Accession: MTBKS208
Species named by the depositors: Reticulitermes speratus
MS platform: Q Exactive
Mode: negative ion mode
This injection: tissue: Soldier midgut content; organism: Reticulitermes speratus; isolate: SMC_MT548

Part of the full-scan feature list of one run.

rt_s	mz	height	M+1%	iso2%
230	350.867	1.2e4	-	-
232	484.833	1.5e4	-	-
232	412.881	1.3e4	-	-
234	271.970	2.7e4	-	-
234	402.926	2.4e4	-	-
234	336.879	2.3e4	-	-
234	402.938	1.6e4	-	-
236	517.831	2.5e4	-	-
236	405.863	1.4e4	-	-
236	267.910	1.3e4	-	-
237	380.899	2.2e4	-	-
237	397.853	1.9e4	-	-
237	379.838	1.6e4	-	-
237	346.924	1.6e4	-	-
237	384.885	1.4e4	-	-
237	277.144	1.4e4	-	-
237	375.877	1.4e4	-	-
237	457.879	1.3e4	-	-
239	480.989	2.0e4	-	-
239	521.212	2.0e4	-	-
239	491.823	1.5e4	-	-
241	313.871	1.4e4	-	-
241	232.988	1.4e4	-	-
242	418.845	1.9e4	-	-
242	444.887	1.5e4	-	-
242	274.960	1.3e4	-	-
244	520.776	2.0e4	-	-
244	296.997	1.8e4	-	-
244	260.932	1.8e4	-	-
244	459.804	1.7e4	-	-
244	362.864	1.5e4	-	-
244	321.872	1.4e4	-	-
244	479.802	1.3e4	-	-
246	417.854	2.3e4	-	-
246	334.879	2.2e4	-	-
246	485.839	2.1e4	-	-
246	325.906	2.1e4	-	-
246	424.832	2.1e4	-	-
246	391.031	1.7e4	-	-
246	444.910	1.6e4	-	-
246	437.847	1.4e4	-	-
248	332.869	2.0e4	-	-
248	291.911	1.8e4	-	-
248	300.912	1.6e4	-	-
248	393.893	1.5e4	-	-
248	308.927	1.4e4	-	-
249	396.890	2.9e4	-	-
249	475.848	2.7e4	-	-
249	427.857	2.0e4	-	-
249	321.920	1.6e4	-	-
249	258.983	1.4e4	-	-
251	232.897	1.7e4	-	-
251	304.938	1.5e4	-	-
251	294.954	1.4e4	-	-
253	296.947	2.1e4	-	-
253	475.807	2.0e4	-	-
253	340.855	1.9e4	-	-
253	315.892	1.7e4	-	-
253	307.890	1.5e4	-	-
253	379.935	1.3e4	-	-
255	431.878	2.1e4	-	-
255	330.885	1.5e4	-	-
255	389.873	1.5e4	-	-
255	422.913	1.3e4	-	-
255	484.832	1.3e4	-	-
256	333.894	2.0e4	-	-
256	316.947	1.7e4	-	-
256	348.954	1.7e4	-	-
256	344.876	1.6e4	-	-
256	384.860	1.4e4	-	-
256	543.835	1.2e4	-	-
259	295.915	1.7e4	-	-
259	556.814	1.5e4	-	-
259	238.996	1.3e4	-	-
259	400.857	1.2e4	-	-
260	358.819	1.6e4	-	-
260	412.881	1.5e4	-	-
262	408.860	3.1e4	-	-
262	521.773	3.1e4	-	-
262	234.912	2.9e4	-	-
262	404.846	2.3e4	-	-
262	500.783	1.9e4	-	-
262	379.877	1.9e4	-	-
262	453.786	1.8e4	-	-
262	386.881	1.8e4	-	-
262	424.831	1.7e4	-	-
262	518.830	1.6e4	-	-
262	340.836	1.6e4	-	-
262	489.827	1.6e4	-	-
262	342.824	1.5e4	-	-
262	276.906	1.5e4	-	-
262	362.864	1.5e4	-	-
262	297.827	1.4e4	-	-
264	380.865	2.4e4	-	-
264	323.910	2.1e4	-	-
264	382.939	1.6e4	-	-
264	326.852	1.6e4	-	-
264	252.916	1.6e4	-	-
264	423.835	1.6e4	-	-
264	463.815	1.5e4	-	-
264	585.818	1.5e4	-	-
264	366.886	1.3e4	-	-
266	237.930	1.3e4	-	-
268	338.874	1.7e4	-	-
268	317.880	1.3e4	-	-
268	350.867	1.3e4	-	-
270	340.906	1.8e4	-	-
270	371.849	1.6e4	-	-
270	252.972	1.5e4	-	-
271	521.811	2.3e4	-	-
271	459.836	1.6e4	-	-
273	488.878	1.5e4	-	-
275	660.707	2.2e4	-	-
275	509.795	1.6e4	-	-
275	404.867	1.2e4	-	-
277	403.848	2.1e4	-	-
277	284.950	1.9e4	-	-
277	539.786	1.5e4	-	-
277	353.864	1.3e4	-	-
279	524.847	1.6e4	-	-
279	348.890	1.5e4	-	-
279	480.989	1.4e4	-	-
279	536.802	1.3e4	-	-
280	406.846	2.9e4	-	-
280	297.826	2.7e4	-	-
280	476.847	2.6e4	-	-
280	250.907	2.6e4	-	-
280	310.857	2.3e4	-	-
280	342.877	2.3e4	-	-
280	508.796	2.3e4	-	-
280	326.852	2.2e4	-	-
280	512.792	1.6e4	-	-
280	468.816	1.6e4	-	-
280	398.837	1.6e4	-	-
280	601.790	1.5e4	-	-
280	318.906	1.4e4	-	-
280	441.913	1.2e4	-	-
283	518.831	2.0e4	-	-
283	241.011	1.4e4	-	-
285	342.854	2.6e4	-	-
287	232.897	1.9e4	-	-
287	317.847	1.5e4	-	-
287	292.919	1.4e4	-	-
287	475.808	1.3e4	-	-
289	236.929	2.4e4	-	-
290	489.827	2.0e4	-	-
290	291.911	1.6e4	-	-
290	412.852	1.5e4	-	-
290	377.908	1.3e4	-	-
290	364.874	1.3e4	-	-
293	320.951	3.3e4	-	-
293	517.831	1.9e4	-	-
293	539.818	1.5e4	-	-
293	575.786	1.5e4	-	-
293	472.904	1.4e4	-	-
294	299.882	2.3e4	-	-
294	391.871	2.1e4	-	-
294	298.964	1.3e4	-	-
294	358.819	1.3e4	-	-
296	494.820	1.8e4	-	-
296	408.894	1.5e4	-	-
296	468.816	1.5e4	-	-
296	468.833	1.3e4	-	-
297	462.879	2.3e4	-	-
297	391.031	1.3e4	-	-
299	453.820	2.3e4	-	-
299	478.848	1.9e4	-	-
299	306.909	1.4e4	-	-
299	226.966	1.2e4	-	-
301	293.179	3.4e4	-	-
301	511.817	1.3e4	-	-
302	237.000	2.3e4	-	-
302	337.952	2.1e4	-	-
302	418.845	1.6e4	-	-
302	292.967	1.4e4	-	-
302	295.949	1.2e4	-	-
304	340.859	2.1e4	-	-
304	421.841	1.8e4	-	-
304	420.891	1.2e4	-	-
306	232.897	1.6e4	-	-
306	482.837	1.6e4	-	-
306	336.879	1.5e4	-	-
306	437.847	1.5e4	-	-
306	315.892	1.4e4	-	-
307	296.947	1.9e4	-	-
307	265.851	1.8e4	-	-
307	229.937	1.7e4	-	-
307	379.935	1.5e4	-	-
307	241.946	1.4e4	-	-
309	474.833	2.5e4	-	-
309	455.786	2.1e4	-	-
309	346.924	1.9e4	-	-
309	384.858	1.4e4	-	-
309	386.881	1.4e4	-	-
309	360.955	1.3e4	-	-
309	296.899	1.2e4	-	-
311	508.797	1.6e4	-	-
311	475.808	1.5e4	-	-
311	426.833	1.5e4	-	-
311	268.874	1.4e4	-	-
